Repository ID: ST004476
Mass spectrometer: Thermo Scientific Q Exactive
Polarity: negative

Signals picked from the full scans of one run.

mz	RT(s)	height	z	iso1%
212.887	195	4.4e4	-	-
254.015	196	3.3e5	-	-
239.059	196	1.5e5	-	-
200.048	196	1.3e5	-	-
220.032	196	1.3e5	-	-
224.093	196	6.1e4	-	-
340.033	196	2.5e5	-	-
183.037	196	1.4e5	-	-
253.031	196	1.3e5	-	-
165.069	196	1.2e5	-	-
342.029	196	1.0e5	-	-
321.051	196	9.6e4	-	-
116.935	196	6.9e4	-	-
174.986	196	6.6e4	-	-
330.032	196	6.4e4	-	-
257.819	196	5.0e4	-	-
202.045	196	4.9e4	-	-
445.091	196	4.3e4	-	-
318.963	196	4.2e4	-	-
142.066	196	4.2e4	-	-
134.866	197	4.2e5	-	-
158.061	197	1.6e5	-	-
135.045	197	1.5e5	-	-
136.862	197	1.1e5	-	-
222.030	197	9.3e4	-	-
200.048	198	9.0e4	-	-
159.879	198	8.8e4	-	-
127.897	198	3.2e5	-	-
246.074	198	2.2e5	-	-
146.063	198	1.9e5	-	-
117.056	198	1.8e5	-	-
144.045	198	1.1e5	-	-
114.926	198	5.5e4	-	-
339.927	198	4.3e4	-	-
147.023	199	6.0e4	-	-
179.038	199	3.9e5	-	-
118.993	200	1.7e5	-	-
85.974	200	5.4e4	-	-
134.025	200	4.6e4	-	-
117.046	200	4.3e4	-	-
235.979	200	6.8e4	-	-
162.056	200	5.1e4	-	-
236.971	201	3.9e5	-	-
204.924	201	9.9e4	-	-
158.072	201	5.0e4	-	-
261.041	202	9.2e4	-	-
105.955	202	6.5e4	-	-
113.989	202	4.5e4	-	-
225.064	202	4.3e4	-	-
110.976	202	7.3e4	-	-
135.045	203	1.5e5	-	-
80.965	203	6.8e4	-	-
164.138	203	1.3e5	-	-
141.070	203	1.0e5	-	-
285.085	203	6.9e4	-	-
73.970	203	6.5e4	-	-
130.051	204	2.9e5	-	-
119.077	205	1.8e5	-	-
135.045	205	1.3e5	-	-
238.969	205	6.8e4	-	-
145.067	205	6.4e4	-	-
147.066	205	5.6e4	-	-
141.071	205	8.9e4	-	-
289.902	205	4.6e4	-	-
148.063	205	4.6e4	-	-
127.001	206	2.2e5	-	-
126.056	206	1.1e5	-	-
288.060	206	5.6e4	-	-
143.916	207	6.2e4	-	-
118.993	208	1.6e5	-	-
105.019	208	4.8e4	-	-
155.874	208	1.0e5	-	-
143.021	209	1.3e5	-	-
227.038	209	1.3e5	-	-
92.011	209	4.4e4	-	-
119.077	209	1.7e5	-	-
185.043	209	8.8e4	-	-
176.002	209	8.4e4	-	-
89.052	210	1.6e5	-	-
187.042	211	7.2e4	-	-
171.027	211	5.7e4	-	-
201.057	212	1.0e5	-	-
225.911	212	6.4e4	-	-
180.941	212	4.2e4	-	-
219.077	212	1.3e5	-	-
96.962	212	6.3e4	-	-
162.940	212	4.9e4	-	-
103.074	213	1.1e5	-	-
190.016	213	4.9e4	-	-
91.030	213	4.8e4	-	-
88.997	214	2.1e5	-	-
155.010	214	1.6e5	-	-
103.006	214	1.3e5	-	-
140.963	214	1.0e5	-	-
105.954	214	6.9e4	-	-
99.926	214	6.3e4	-	-
110.025	214	4.4e4	-	-
180.926	215	4.3e4	-	-
111.020	215	2.8e5	-	-
211.946	215	2.0e5	-	-
225.926	215	1.4e5	-	-
158.989	215	4.8e4	-	-
118.993	216	1.9e5	-	-
146.908	216	1.3e5	-	-
192.856	216	4.5e4	-	-
169.087	217	1.1e5	-	-
165.055	217	6.1e4	-	-
252.036	217	4.8e4	-	-
130.103	217	4.5e4	-	-
103.015	217	4.4e4	-	-
210.950	218	1.9e5	-	-
122.025	218	1.1e5	-	-
141.071	218	9.9e4	-	-
106.025	218	7.0e4	-	-
167.013	218	5.1e4	-	-
213.094	218	4.9e4	-	-
284.979	218	4.8e4	-	-
306.049	219	3.0e5	-	-
185.118	219	7.4e4	-	-
127.015	219	6.7e4	-	-
143.865	219	5.4e4	-	-
313.078	219	4.7e4	-	-
139.051	219	4.2e4	-	-
183.102	219	7.6e4	-	-
174.017	219	4.4e4	-	-
99.009	220	2.0e5	-	-
118.041	220	1.2e5	-	-
206.942	220	6.1e4	-	-
297.021	220	4.6e4	-	-
283.164	220	4.4e4	-	-
281.248	221	1.0e5	-	-
224.165	221	8.7e4	-	-
174.992	221	8.4e4	-	-
243.160	221	4.9e4	-	-
97.066	221	4.6e4	-	-
74.962	221	4.5e4	-	-
353.078	221	4.5e4	-	-
150.002	221	1.8e5	-	-
95.976	221	1.4e5	-	-
113.061	221	7.3e4	-	-
199.097	221	7.0e4	-	-
103.957	221	6.5e4	-	-
188.046	221	4.6e4	-	-
216.880	222	1.2e5	-	-
117.004	222	6.3e4	-	-
304.086	222	5.3e4	-	-
156.965	222	5.0e4	-	-
136.016	222	4.5e4	-	-
246.028	222	4.3e4	-	-
231.087	222	4.2e4	-	-
135.045	222	1.7e5	-	-
215.015	222	6.6e4	-	-
257.240	222	4.4e4	-	-
308.045	223	1.4e5	-	-
242.078	223	1.2e5	-	-
146.025	223	9.3e4	-	-
88.040	223	8.5e4	-	-
307.095	223	5.4e4	-	-
203.092	223	4.8e4	-	-
118.994	223	1.6e5	-	-
105.955	223	7.1e4	-	-
147.024	223	5.2e4	-	-
307.112	224	1.8e5	-	-
95.025	224	1.7e5	-	-
266.187	224	7.2e4	-	-
86.025	224	5.7e4	-	-
322.077	225	3.1e5	-	-
146.082	225	2.4e5	-	-
437.214	225	2.0e5	1	18
385.073	225	1.4e5	-	-
108.046	225	1.1e5	-	-
321.080	225	9.7e4	-	-
276.062	225	9.7e4	-	-
87.020	225	8.8e4	-	-
427.119	225	5.5e4	-	-
219.100	225	4.7e4	-	-
300.106	225	1.5e5	-	-
244.100	225	1.1e5	-	-
282.096	225	5.9e4	-	-
111.045	225	4.8e4	-	-
303.120	225	4.2e4	-	-
118.993	226	1.9e5	-	-
364.124	227	9.5e4	-	-
96.962	227	6.3e4	-	-
135.045	228	1.7e5	-	-
115.015	228	6.6e4	-	-
96.009	228	4.9e4	-	-
225.994	228	4.8e4	-	-
118.030	228	4.7e4	-	-
303.081	228	2.4e5	-	-
288.007	228	5.9e4	-	-
240.085	228	5.2e4	-	-
307.077	228	4.7e4	-	-
130.135	229	4.4e5	-	-
119.076	229	2.0e5	-	-
223.020	229	1.4e5	-	-
85.004	229	7.2e4	-	-
218.875	229	4.6e4	-	-
92.011	229	4.3e4	-	-
143.991	229	2.7e5	-	-
148.952	229	1.2e5	-	-
252.930	229	5.4e4	-	-
158.939	230	1.3e5	-	-
105.954	230	6.6e4	-	-
123.056	230	6.5e4	-	-
118.994	231	1.8e5	-	-
216.877	231	6.0e4	-	-
140.963	232	9.1e4	-	-
311.998	232	7.3e4	-	-
96.962	232	6.3e4	-	-
247.892	232	5.7e4	-	-
245.895	232	4.2e5	-	-
146.908	232	1.3e5	-	-
215.051	232	8.6e4	-	-
244.897	232	6.7e4	-	-
227.129	232	5.5e4	-	-
92.025	232	4.2e4	-	-
245.103	232	4.2e4	-	-
181.009	233	1.2e5	-	-
165.041	233	1.1e5	-	-
82.041	233	6.4e4	-	-
183.984	233	6.1e4	-	-
271.228	233	5.2e4	-	-
186.103	233	4.5e4	-	-
152.035	233	1.2e5	-	-
356.171	233	7.5e4	-	-
207.945	233	7.2e4	-	-
269.139	233	6.4e4	-	-
299.201	233	6.1e4	-	-
199.037	233	4.3e4	-	-
151.040	234	1.7e5	-	-
136.040	234	1.1e5	-	-
377.123	234	6.3e4	-	-
316.921	234	6.1e4	-	-
105.955	234	6.1e4	-	-
159.939	234	6.0e4	-	-
217.878	234	5.6e4	-	-
273.134	234	4.7e4	-	-
99.006	235	2.3e5	-	-
231.943	235	1.4e5	-	-
297.243	235	1.0e5	-	-
127.040	235	8.6e4	-	-
106.024	235	7.1e4	-	-
186.958	235	6.0e4	-	-
149.024	235	4.8e4	-	-
204.970	235	4.6e4	-	-
122.894	235	4.2e4	-	-
96.962	235	7.3e4	-	-
141.056	235	4.8e4	-	-
380.097	235	4.6e4	-	-
132.091	236	3.4e5	-	-
122.033	236	2.4e5	-	-
121.039	236	2.3e5	-	-
100.946	236	7.9e4	-	-
147.963	236	6.6e4	-	-
177.092	236	4.6e4	-	-
163.040	236	4.4e4	-	-
154.994	236	4.2e4	-	-
185.082	236	1.2e5	-	-
87.003	236	7.3e4	-	-
147.023	236	5.8e4	-	-
197.020	236	4.8e4	-	-
357.938	236	4.4e4	-	-
214.070	236	4.3e4	-	-
98.949	237	2.5e5	-	-
311.168	237	2.0e5	1	20
214.880	237	1.6e5	-	-
210.950	237	1.5e5	-	-
101.981	237	1.3e5	-	-
214.022	237	8.3e4	-	-
167.071	237	8.1e4	-	-
145.087	237	7.6e4	-	-
151.026	238	2.7e5	-	-
149.047	238	2.6e5	-	-
147.946	238	2.1e5	-	-
239.129	238	1.1e5	-	-
160.935	238	8.3e4	-	-
96.962	238	7.4e4	-	-
305.172	238	7.0e4	-	-
265.148	238	6.7e4	-	-
170.080	238	6.2e4	-	-
339.200	238	5.6e4	-	-
294.179	238	5.5e4	-	-
241.108	238	4.4e4	-	-
139.015	238	6.5e4	-	-
229.144	238	4.8e4	-	-
131.084	239	3.0e5	-	-
190.108	239	1.6e5	-	-
140.025	239	4.9e4	-	-
149.042	239	4.9e4	-	-
142.051	239	4.7e4	-	-
128.072	239	3.1e5	-	-
325.184	239	1.7e5	-	-
235.181	239	9.3e4	-	-
191.108	239	8.7e4	-	-
155.071	239	8.4e4	-	-
215.092	239	6.5e4	-	-
99.045	239	6.0e4	-	-
241.144	239	5.9e4	-	-
346.260	239	5.4e4	-	-
284.267	240	3.9e5	-	-
149.047	240	3.9e5	-	-
269.212	240	1.1e5	-	-
85.974	240	6.9e4	-	-
149.944	241	8.9e4	-	-
144.066	241	7.2e4	-	-
188.036	241	7.0e4	-	-
143.035	241	5.3e4	-	-
249.149	241	5.2e4	-	-
232.026	241	4.6e4	-	-
137.035	241	2.6e5	-	-
200.023	241	1.1e5	-	-
133.050	241	8.9e4	-	-
94.030	241	8.7e4	-	-
206.002	241	8.2e4	-	-
223.057	241	6.3e4	-	-
152.996	241	5.0e4	-	-
301.217	241	4.6e4	-	-
150.039	242	3.3e5	-	-
230.047	242	1.7e5	-	-
148.970	242	1.2e5	-	-
226.075	242	7.0e4	-	-
93.046	242	6.7e4	-	-
70.004	242	5.4e4	-	-
339.927	242	4.6e4	-	-
131.071	242	3.2e5	-	-
145.971	242	6.0e4	-	-
148.906	242	4.5e4	-	-
324.005	242	4.4e4	-	-
118.993	243	1.8e5	-	-
100.040	243	6.1e4	-	-
233.021	243	1.0e5	-	-
330.032	243	4.9e4	-	-
135.895	243	4.6e4	-	-
148.063	243	4.2e4	-	-
130.039	245	2.4e5	-	-
141.071	245	7.6e4	-	-
96.962	245	6.9e4	-	-
106.025	245	6.9e4	-	-
147.023	245	5.6e4	-	-
148.102	245	4.8e4	-	-
130.104	245	4.5e4	-	-
215.103	245	2.7e5	-	-
322.069	245	2.1e5	-	-
119.077	245	1.9e5	-	-
213.013	245	1.1e5	-	-
86.025	245	6.2e4	-	-
201.088	245	4.2e4	-	-
74.024	246	1.7e5	-	-
118.994	246	1.4e5	-	-
235.953	246	1.3e5	-	-
278.099	246	1.3e5	-	-
259.073	246	9.5e4	-	-
181.966	246	8.9e4	-	-
181.029	246	7.4e4	-	-
278.000	246	7.1e4	-	-
105.955	246	6.1e4	-	-
85.974	246	4.7e4	-	-
140.964	246	4.4e4	-	-
191.031	246	2.7e5	-	-
79.957	246	2.3e5	-	-
384.088	246	2.1e5	-	-
175.025	246	1.9e5	-	-
275.032	246	1.0e5	-	-
123.964	246	8.8e4	-	-
215.067	246	8.2e4	-	-
259.119	246	7.2e4	-	-
210.038	246	6.1e4	-	-
355.981	246	5.7e4	-	-
150.017	246	5.6e4	-	-
229.083	246	4.5e4	-	-
227.092	246	4.3e4	-	-
102.020	247	1.5e5	-	-
129.032	247	7.2e4	-	-
418.000	247	6.8e4	-	-
126.020	247	1.9e5	-	-
336.996	247	4.5e4	-	-
487.120	247	4.2e4	-	-
362.106	248	3.0e5	-	-
173.082	248	1.3e5	-	-
344.098	248	9.4e4	-	-
215.129	248	8.9e4	-	-
164.000	248	8.2e4	-	-
139.051	248	7.3e4	-	-
299.092	248	6.8e4	-	-
474.095	248	6.7e4	-	-
207.026	248	6.4e4	-	-
274.112	248	6.3e4	-	-
273.000	248	5.8e4	-	-
313.086	248	4.4e4	-	-
286.141	249	8.6e4	-	-
175.061	249	8.3e4	-	-
177.040	249	7.7e4	-	-
223.064	249	6.4e4	-	-
196.061	249	6.1e4	-	-
260.023	249	5.6e4	-	-
180.981	249	4.4e4	-	-
612.135	249	4.3e4	-	-
105.019	249	3.6e5	-	-
181.014	249	2.3e5	1	12
